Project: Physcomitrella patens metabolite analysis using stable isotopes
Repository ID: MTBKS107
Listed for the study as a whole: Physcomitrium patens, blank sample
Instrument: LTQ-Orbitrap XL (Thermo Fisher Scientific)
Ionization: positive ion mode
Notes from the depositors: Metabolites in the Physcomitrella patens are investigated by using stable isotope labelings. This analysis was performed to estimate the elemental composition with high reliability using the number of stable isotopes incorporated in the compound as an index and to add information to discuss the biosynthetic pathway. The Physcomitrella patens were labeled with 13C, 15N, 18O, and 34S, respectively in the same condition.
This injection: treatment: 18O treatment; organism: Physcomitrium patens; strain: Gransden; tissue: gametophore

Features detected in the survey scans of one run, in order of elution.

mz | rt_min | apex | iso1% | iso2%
290.087 | 28.55 | 1.7e5 | 18 | -
793.334 | 28.55 | 1.5e5 | - | -
759.328 | 28.55 | 1.4e5 | 33 | -
1290.618 | 28.55 | 1.2e5 | 54 | -
831.386 | 28.55 | 1.2e5 | - | -
649.287 | 28.59 | 2.5e5 | 35 | 92
653.296 | 28.59 | 1.6e5 | 40 | 68
412.233 | 28.59 | 1.4e5 | - | -
571.087 | 28.70 | 2.2e5 | 35 | 37
378.155 | 28.74 | 1.4e5 | - | -
394.207 | 28.82 | 1.3e5 | 21 | -
617.364 | 28.82 | 1.3e5 | 25 | 54
177.149 | 28.86 | 7.8e5 | 8 | 3
866.423 | 28.86 | 5.7e5 | 40 | 33
587.082 | 28.86 | 3.8e5 | 29 | -
171.149 | 28.86 | 2.7e5 | - | -
452.301 | 28.86 | 1.9e5 | 30 | 54
591.091 | 28.86 | 1.4e5 | 27 | -
589.098 | 28.90 | 3.0e5 | - | -
849.396 | 28.90 | 2.3e5 | 42 | 27
732.324 | 28.90 | 1.2e5 | 36 | 95
637.287 | 28.98 | 1.5e5 | 37 | 100
716.329 | 29.01 | 2.0e5 | 35 | 85
451.306 | 29.07 | 3.2e5 | 31 | 62
289.253 | 29.10 | 5.3e5 | 23 | -
291.257 | 29.10 | 2.9e5 | 24 | -
303.148 | 29.10 | 1.7e5 | 31 | -
591.102 | 29.10 | 1.4e5 | 27 | 48
294.134 | 29.13 | 1.4e5 | 16 | -
591.113 | 29.19 | 1.4e5 | 30 | 47
619.276 | 29.26 | 4.3e5 | 36 | 95
223.064 | 29.26 | 3.9e5 | - | -
623.285 | 29.26 | 2.6e5 | 32 | 39
230.175 | 29.30 | 1.9e5 | 10 | -
341.291 | 29.45 | 2.6e5 | 21 | -
607.265 | 29.45 | 2.0e5 | 33 | 83
338.160 | 29.45 | 1.8e5 | 19 | -
605.261 | 29.45 | 1.4e5 | 39 | -
340.164 | 29.45 | 1.3e5 | 18 | -
325.249 | 29.64 | 3.9e5 | 17 | -
227.128 | 29.70 | 2.0e5 | 16 | -
219.174 | 29.70 | 1.4e5 | 21 | -
543.258 | 29.73 | 7.9e5 | 27 | 8
306.243 | 29.77 | 1.6e5 | - | -
308.258 | 29.77 | 1.2e5 | 15 | -
457.207 | 29.80 | 3.0e5 | 25 | 58
260.222 | 29.80 | 1.3e5 | - | -
474.234 | 29.80 | 1.3e5 | 25 | 55
189.091 | 29.84 | 5.4e5 | 11 | -
320.058 | 29.84 | 3.9e5 | 16 | 9
449.217 | 29.84 | 2.9e5 | 28 | -
225.112 | 29.84 | 2.4e5 | 12 | -
161.096 | 29.84 | 1.2e5 | 11 | -
503.137 | 29.84 | 1.2e5 | - | -
566.309 | 29.84 | 1.2e5 | - | -
320.170 | 29.88 | 6.0e5 | 16 | -
223.064 | 29.95 | 4.4e5 | - | -
714.314 | 29.95 | 2.3e5 | 41 | 66
357.660 | 29.95 | 1.2e5 | - | -
144.048 | 29.99 | 1.2e5 | - | -
200.165 | 30.02 | 2.9e5 | 11 | -
650.263 | 30.02 | 1.2e5 | 28 | 59
572.343 | 30.05 | 3.0e5 | 31 | 67
479.103 | 30.05 | 2.1e5 | 18 | -
1075.610 | 30.05 | 2.0e5 | 48 | 45
231.050 | 30.05 | 2.0e5 | 9 | 8
497.114 | 30.05 | 1.9e5 | 17 | 25
249.061 | 30.05 | 1.8e5 | 10 | -
1128.658 | 30.05 | 1.6e5 | 58 | 49
361.186 | 30.05 | 1.5e5 | 16 | -
915.495 | 30.05 | 1.4e5 | 40 | 73
1073.606 | 30.05 | 1.3e5 | 64 | -
127.039 | 30.05 | 1.3e5 | - | -
1126.653 | 30.05 | 1.2e5 | 58 | -
396.223 | 30.08 | 2.7e5 | 20 | -
1127.402 | 30.08 | 1.3e5 | 55 | 52
575.096 | 30.11 | 5.6e5 | 29 | 75
579.104 | 30.11 | 2.7e5 | 30 | 10
541.253 | 30.11 | 2.3e5 | 34 | 45
521.238 | 30.11 | 2.2e5 | 26 | 57
1141.168 | 30.11 | 1.2e5 | 77 | 77
207.102 | 30.17 | 4.0e5 | - | -
456.244 | 30.17 | 3.5e5 | 19 | 7
189.091 | 30.17 | 3.4e5 | - | -
216.196 | 30.17 | 1.6e5 | 15 | -
161.096 | 30.23 | 7.4e5 | 13 | -
619.276 | 30.26 | 8.4e5 | 33 | 101
623.285 | 30.26 | 5.5e5 | 31 | 40
320.058 | 30.26 | 1.7e5 | 13 | 10
278.123 | 30.26 | 1.6e5 | - | -
244.118 | 30.26 | 1.4e5 | - | -
209.117 | 30.44 | 1.6e5 | 12 | -
521.238 | 30.52 | 4.4e5 | 32 | 64
539.249 | 30.52 | 3.1e5 | 29 | 82
543.257 | 30.52 | 1.4e5 | 25 | -
388.233 | 30.59 | 2.6e5 | 17 | -
575.096 | 30.62 | 4.4e5 | 33 | 72
579.105 | 30.62 | 2.0e5 | 29 | 9
577.111 | 30.77 | 3.6e5 | 31 | 63
178.099 | 31.00 | 1.5e5 | 8 | 33
271.242 | 31.07 | 5.0e5 | 21 | 4
209.154 | 31.10 | 6.2e5 | 14 | -
450.285 | 31.10 | 5.9e5 | 27 | 24
211.158 | 31.10 | 3.0e5 | 13 | -
572.343 | 31.10 | 1.9e5 | 37 | 71
191.143 | 31.14 | 6.5e5 | 15 | -
523.254 | 31.14 | 1.8e5 | 29 | 48
167.107 | 31.14 | 1.4e5 | - | -
213.149 | 31.26 | 3.0e5 | 12 | -
195.138 | 31.26 | 1.6e5 | 13 | -
649.287 | 31.26 | 1.4e5 | 42 | 107
470.260 | 31.41 | 1.6e5 | 20 | -
617.261 | 31.49 | 1.2e5 | 37 | 106
226.181 | 31.60 | 3.9e5 | 15 | -
445.317 | 31.90 | 1.3e5 | 28 | -
555.092 | 31.94 | 2.9e5 | 32 | 29
289.241 | 31.97 | 6.1e5 | 21 | 2
323.258 | 31.97 | 2.4e5 | 20 | -
325.262 | 31.97 | 2.3e5 | 25 | -
305.248 | 31.97 | 1.9e5 | 17 | -
269.226 | 31.97 | 1.3e5 | 20 | -
257.205 | 32.01 | 2.9e5 | 14 | -
402.249 | 32.05 | 1.9e5 | 20 | -
633.415 | 32.05 | 1.2e5 | 48 | 72
465.233 | 32.09 | 2.2e5 | 24 | 9
482.260 | 32.09 | 1.5e5 | 27 | -
447.223 | 32.09 | 1.3e5 | 19 | -
484.276 | 32.30 | 6.9e5 | 22 | 10
555.093 | 32.38 | 2.9e5 | 30 | 33
316.285 | 32.38 | 1.3e5 | - | -
557.108 | 32.55 | 1.6e5 | 38 | 29
359.254 | 32.60 | 1.3e5 | 17 | -
299.269 | 32.68 | 5.2e5 | 16 | -
343.296 | 32.88 | 1.4e5 | 19 | -
214.180 | 32.92 | 2.4e5 | 12 | -
407.258 | 33.19 | 1.5e5 | 27 | -
409.263 | 33.19 | 1.2e5 | 27 | -
321.242 | 33.38 | 3.8e5 | 21 | -
323.247 | 33.38 | 1.5e5 | 21 | -
303.232 | 33.38 | 1.2e5 | 24 | -
233.111 | 33.46 | 1.8e5 | 13 | -
360.202 | 33.46 | 1.7e5 | 17 | -
372.347 | 33.51 | 1.3e5 | 23 | -
700.334 | 33.91 | 3.5e5 | 40 | 55
877.713 | 33.98 | 1.5e5 | - | -
864.484 | 34.02 | 8.0e5 | 102 | -
864.233 | 34.02 | 5.9e5 | 131 | -
863.983 | 34.02 | 3.2e5 | - | -
878.214 | 34.02 | 2.6e5 | 73 | -
877.964 | 34.02 | 2.4e5 | 96 | -
214.253 | 34.05 | 5.8e5 | 16 | -
380.207 | 34.09 | 1.5e5 | 20 | -
615.405 | 34.12 | 1.4e5 | 36 | 96
619.413 | 34.12 | 1.1e5 | 42 | 43
230.248 | 34.29 | 4.1e5 | 15 | -
285.236 | 34.47 | 3.5e5 | - | -
187.126 | 34.69 | 1.4e5 | - | -
497.311 | 34.90 | 1.5e5 | 33 | -
186.091 | 34.98 | 3.7e5 | 13 | -
651.359 | 35.02 | 2.0e5 | 35 | 21
668.385 | 35.02 | 1.3e5 | 33 | -
583.255 | 35.14 | 1.4e5 | 34 | -
1146.310 | 35.22 | 6.7e5 | 196 | -
860.485 | 35.22 | 2.8e5 | 88 | -
860.235 | 35.22 | 1.9e5 | 148 | -
546.319 | 35.34 | 1.6e5 | 30 | 6
811.489 | 35.43 | 1.9e5 | - | -
539.322 | 35.51 | 2.6e5 | 32 | 12
273.254 | 35.55 | 1.6e5 | 13 | -
588.366 | 35.59 | 1.7e5 | 30 | 8
199.178 | 35.66 | 1.5e5 | - | -
397.354 | 35.70 | 6.8e5 | 25 | -
291.196 | 35.74 | 4.2e5 | 17 | -
293.200 | 35.74 | 2.4e5 | 24 | 16
181.122 | 35.86 | 3.6e5 | 12 | 13
539.322 | 35.90 | 1.4e5 | 28 | -
287.237 | 36.01 | 1.6e5 | 18 | 25
617.420 | 36.09 | 2.2e5 | - | -
619.425 | 36.09 | 1.7e5 | 38 | 66
223.064 | 36.14 | 6.7e5 | 6 | 9
599.410 | 36.26 | 5.4e5 | 43 | 9
291.196 | 36.30 | 4.1e5 | 19 | -
293.200 | 36.30 | 3.1e5 | 20 | 24
316.285 | 36.34 | 5.2e5 | 18 | -
637.421 | 36.38 | 5.4e5 | - | -
537.306 | 36.38 | 1.3e5 | 31 | -
677.375 | 36.47 | 1.6e5 | 29 | -
446.286 | 36.47 | 1.4e5 | 40 | -
539.322 | 36.51 | 1.5e5 | 30 | -
1097.835 | 36.55 | 3.9e5 | - | -
181.122 | 36.55 | 1.6e5 | 12 | 20
1111.816 | 36.55 | 1.4e5 | 105 | -
206.067 | 36.63 | 1.2e5 | - | -
638.424 | 36.67 | 2.0e5 | - | -
584.423 | 36.80 | 1.2e5 | 38 | -
617.420 | 36.84 | 3.1e5 | 43 | 83
621.429 | 36.84 | 1.7e5 | 45 | 22
539.322 | 36.84 | 1.2e5 | 30 | -
708.481 | 36.89 | 1.7e5 | - | -
291.196 | 36.96 | 1.2e5 | 16 | -
285.133 | 37.03 | 6.5e5 | 15 | -
165.076 | 37.03 | 5.2e5 | 6 | -
474.249 | 37.03 | 4.7e5 | 30 | 3
488.264 | 37.03 | 3.6e5 | 31 | -
369.170 | 37.03 | 3.4e5 | 23 | -
267.123 | 37.03 | 3.3e5 | 13 | -
471.249 | 37.03 | 3.2e5 | 23 | -
418.222 | 37.03 | 3.2e5 | 23 | -
425.136 | 37.03 | 3.1e5 | 25 | 8
281.102 | 37.03 | 3.0e5 | 15 | -
105.070 | 37.03 | 2.3e5 | 9 | -
457.233 | 37.03 | 2.0e5 | 29 | -
414.140 | 37.03 | 1.6e5 | 52 | -
299.252 | 37.03 | 1.3e5 | - | -
811.309 | 37.06 | 2.6e5 | 47 | 13
241.567 | 37.06 | 2.4e5 | 21 | -
302.305 | 37.06 | 1.3e5 | 16 | -
469.280 | 37.13 | 1.7e5 | 30 | 10
709.477 | 37.20 | 1.4e5 | 41 | -
271.188 | 37.24 | 3.6e5 | 13 | -
173.154 | 37.24 | 1.9e5 | 11 | -
280.248 | 37.24 | 1.8e5 | 16 | -
287.162 | 37.24 | 1.3e5 | 16 | -
518.324 | 37.48 | 3.4e5 | 27 | 5
518.324 | 37.85 | 5.1e5 | 28 | 4
256.300 | 37.89 | 8.0e5 | 19 | -
307.206 | 37.93 | 2.4e5 | 24 | -
387.180 | 37.97 | 4.1e5 | 24 | 2
300.290 | 38.00 | 1.7e5 | 23 | -
485.288 | 38.03 | 1.5e5 | 23 | -
225.200 | 38.09 | 2.0e5 | 10 | 6
494.324 | 38.18 | 4.8e5 | 28 | 4
584.423 | 38.21 | 3.3e5 | 38 | -
304.300 | 38.21 | 3.1e5 | 21 | -
518.324 | 38.43 | 1.5e5 | - | -
615.405 | 38.47 | 2.8e5 | 45 | 74
619.414 | 38.47 | 1.3e5 | 46 | 17
851.012 | 38.51 | 4.5e5 | 78 | -
850.761 | 38.51 | 3.9e5 | 110 | -
850.510 | 38.51 | 2.4e5 | - | -
307.206 | 38.51 | 1.4e5 | 24 | -
864.491 | 38.51 | 1.2e5 | 90 | -
330.337 | 38.55 | 7.0e5 | 18 | -
679.391 | 38.62 | 8.3e5 | 33 | 21
696.417 | 38.62 | 3.6e5 | 34 | 25
661.380 | 38.62 | 3.4e5 | 36 | 22
499.327 | 38.62 | 3.0e5 | 29 | 10
517.338 | 38.62 | 1.6e5 | 32 | -
355.285 | 38.62 | 1.4e5 | 26 | -
387.180 | 38.70 | 2.3e5 | 27 | -
703.390 | 38.74 | 1.3e5 | 43 | 16
671.341 | 38.78 | 1.2e5 | - | -
472.799 | 38.78 | 1.2e5 | 42 | -
567.420 | 38.83 | 2.0e5 | - | -
494.324 | 38.87 | 2.5e5 | 24 | -
327.283 | 38.95 | 2.6e5 | 22 | -
1160.385 | 39.17 | 5.8e5 | 198 | -
599.410 | 39.17 | 4.2e5 | 50 | 72
1160.135 | 39.21 | 2.4e5 | - | -
603.418 | 39.21 | 1.5e5 | 35 | -
478.293 | 39.34 | 2.9e5 | 23 | -
679.390 | 39.39 | 2.0e5 | 35 | 21
344.316 | 39.39 | 1.6e5 | 19 | -
703.390 | 39.39 | 1.6e5 | 38 | 20
517.338 | 39.39 | 1.4e5 | 33 | -
696.417 | 39.39 | 1.2e5 | 38 | 25
720.417 | 39.39 | 1.2e5 | 35 | -
541.338 | 39.39 | 1.2e5 | 30 | -
317.211 | 39.42 | 1.3e5 | 19 | -
502.293 | 39.46 | 8.1e5 | 25 | 6
506.333 | 39.50 | 6.1e5 | 27 | 11
327.253 | 39.50 | 5.9e5 | 19 | -
489.306 | 39.50 | 5.7e5 | 29 | 13
680.487 | 39.69 | 7.9e5 | - | -
681.483 | 39.69 | 6.2e5 | 43 | -
583.415 | 39.73 | 2.2e5 | - | -
257.190 | 39.76 | 4.9e5 | 19 | -
317.211 | 39.76 | 1.3e5 | - | -
275.201 | 39.83 | 8.2e5 | 20 | -
277.205 | 39.83 | 3.9e5 | 20 | -
468.384 | 39.83 | 1.2e5 | 36 | -
482.325 | 39.87 | 2.3e5 | 19 | 6
478.294 | 39.98 | 2.1e5 | 27 | -
655.391 | 40.14 | 7.7e5 | 39 | 22
322.223 | 40.14 | 4.5e5 | 15 | -
637.380 | 40.14 | 3.1e5 | 32 | 19
305.196 | 40.14 | 2.6e5 | 14 | -
672.417 | 40.14 | 2.4e5 | 39 | 18
493.338 | 40.14 | 2.2e5 | 25 | -
475.327 | 40.14 | 2.0e5 | 21 | -
1156.388 | 40.22 | 3.1e5 | 207 | -
1156.639 | 40.27 | 5.3e5 | 127 | -
1156.138 | 40.27 | 1.4e5 | - | -
257.190 | 40.27 | 1.2e5 | - | -
804.572 | 40.35 | 2.6e5 | - | -
288.254 | 40.41 | 6.8e5 | 17 | -
508.341 | 40.41 | 1.8e5 | 27 | -
929.605 | 40.48 | 2.4e5 | - | -
964.669 | 40.48 | 1.3e5 | - | -
415.317 | 40.48 | 1.2e5 | - | -
387.181 | 40.59 | 1.3e5 | 27 | -
749.522 | 40.63 | 4.4e5 | 50 | -
275.201 | 40.63 | 1.8e5 | 18 | -
820.595 | 40.66 | 5.9e5 | 50 | 13
928.602 | 40.66 | 4.5e5 | - | -
962.662 | 40.66 | 1.6e5 | 93 | -
784.586 | 40.72 | 1.9e5 | - | -
356.353 | 40.81 | 2.5e5 | 21 | -
256.228 | 40.81 | 1.7e5 | 17 | -
332.332 | 40.91 | 1.8e5 | - | -
912.579 | 40.91 | 1.2e5 | - | -
587.469 | 40.95 | 8.0e5 | - | -
803.568 | 40.95 | 5.0e5 | - | -
622.532 | 40.95 | 2.4e5 | - | -
782.579 | 40.95 | 1.7e5 | - | -
779.569 | 40.95 | 1.2e5 | - | -
961.659 | 40.95 | 1.2e5 | - | -
244.191 | 41.10 | 4.6e5 | 15 | -
655.392 | 41.10 | 1.2e5 | 37 | -
1128.349 | 41.13 | 7.1e5 | 193 | -
1130.688 | 41.13 | 4.0e5 | 27 | 4
847.015 | 41.13 | 2.8e5 | - | -
448.802 | 41.13 | 1.6e5 | 49 | -
846.513 | 41.13 | 1.4e5 | - | -
289.253 | 41.17 | 7.2e5 | 21 | -
291.258 | 41.17 | 3.0e5 | 23 | -
330.280 | 41.17 | 1.8e5 | 26 | -
847.767 | 41.17 | 1.4e5 | 22 | -
228.196 | 41.21 | 3.0e5 | - | -
1131.022 | 41.24 | 2.9e5 | 18 | -
847.516 | 41.24 | 2.0e5 | 20 | -
1131.356 | 41.24 | 1.6e5 | - | -
846.764 | 41.35 | 2.4e5 | 102 | -
697.479 | 41.35 | 2.1e5 | 44 | 10
358.369 | 41.38 | 8.2e5 | 22 | -
1130.354 | 41.38 | 6.5e5 | - | -
620.526 | 41.38 | 3.1e5 | - | -
621.529 | 41.38 | 2.9e5 | - | -
696.483 | 41.38 | 2.9e5 | - | -
911.575 | 41.38 | 2.5e5 | - | -
781.575 | 41.38 | 1.6e5 | - | -
618.519 | 41.42 | 2.6e5 | - | -
617.515 | 41.42 | 2.4e5 | - | -
496.342 | 41.49 | 3.5e5 | 25 | -
642.519 | 41.53 | 3.9e5 | - | -
337.274 | 41.53 | 2.9e5 | - | -
619.522 | 41.53 | 2.8e5 | - | -
604.423 | 41.53 | 2.3e5 | 47 | 18
783.582 | 41.53 | 2.0e5 | - | -
780.572 | 41.53 | 1.4e5 | - | -
374.364 | 41.57 | 4.3e5 | 23 | -
588.472 | 41.57 | 3.1e5 | - | -
624.539 | 41.57 | 1.4e5 | - | -
623.536 | 41.61 | 1.8e5 | - | -
785.589 | 41.64 | 1.4e5 | - | -
409.275 | 41.91 | 2.1e5 | 29 | -
411.279 | 41.91 | 1.4e5 | 26 | 19
621.378 | 42.18 | 3.2e5 | 40 | 7
462.818 | 42.18 | 1.9e5 | 57 | -
787.450 | 42.24 | 1.6e5 | 32 | 24
496.357 | 42.29 | 1.2e5 | 28 | -
403.779 | 42.32 | 1.7e5 | 51 | -
991.676 | 42.32 | 1.4e5 | 54 | 22
689.428 | 42.38 | 3.6e5 | 44 | 14
618.378 | 42.40 | 1.2e5 | 33 | -
336.239 | 42.43 | 4.4e5 | 21 | -
319.212 | 42.43 | 2.7e5 | 17 | -
785.558 | 42.43 | 1.5e5 | - | -
540.428 | 42.63 | 5.2e5 | 33 | 5
424.802 | 42.66 | 4.3e5 | 46 | -
271.243 | 42.70 | 3.0e5 | 22 | -
713.428 | 42.81 | 3.8e5 | 45 | 19
480.310 | 42.81 | 2.3e5 | 27 | -
170.097 | 42.84 | 7.4e5 | 13 | -
213.149 | 42.92 | 8.1e5 | 13 | 19
181.123 | 42.96 | 1.3e5 | 17 | 25
592.504 | 43.20 | 1.2e5 | - | -
354.286 | 43.24 | 5.4e5 | 19 | -
417.794 | 43.28 | 1.6e5 | 46 | -
365.249 | 43.28 | 1.4e5 | 29 | -
283.207 | 43.32 | 1.6e5 | 23 | -
522.357 | 43.41 | 3.8e5 | 25 | 6
597.266 | 43.41 | 1.9e5 | 41 | 9
301.217 | 43.45 | 2.9e5 | 19 | -
303.221 | 43.45 | 1.4e5 | 19 | -
610.373 | 43.49 | 6.5e5 | 30 | 9
312.363 | 43.49 | 3.5e5 | 21 | -
379.285 | 43.53 | 1.8e5 | 25 | -
527.375 | 43.53 | 1.8e5 | 39 | -
689.428 | 43.53 | 1.6e5 | 39 | 16
287.238 | 43.57 | 6.1e5 | 23 | -
523.328 | 43.57 | 4.6e5 | 29 | 10
558.365 | 43.57 | 1.5e5 | 31 | 11
541.339 | 43.57 | 1.4e5 | 30 | -
438.818 | 43.64 | 4.0e5 | 54 | -
713.428 | 43.64 | 2.2e5 | 45 | 19
499.328 | 43.68 | 6.1e5 | 29 | 10
355.285 | 43.68 | 2.4e5 | 22 | -
534.365 | 43.68 | 2.0e5 | 33 | 11
517.339 | 43.68 | 1.4e5 | 34 | -
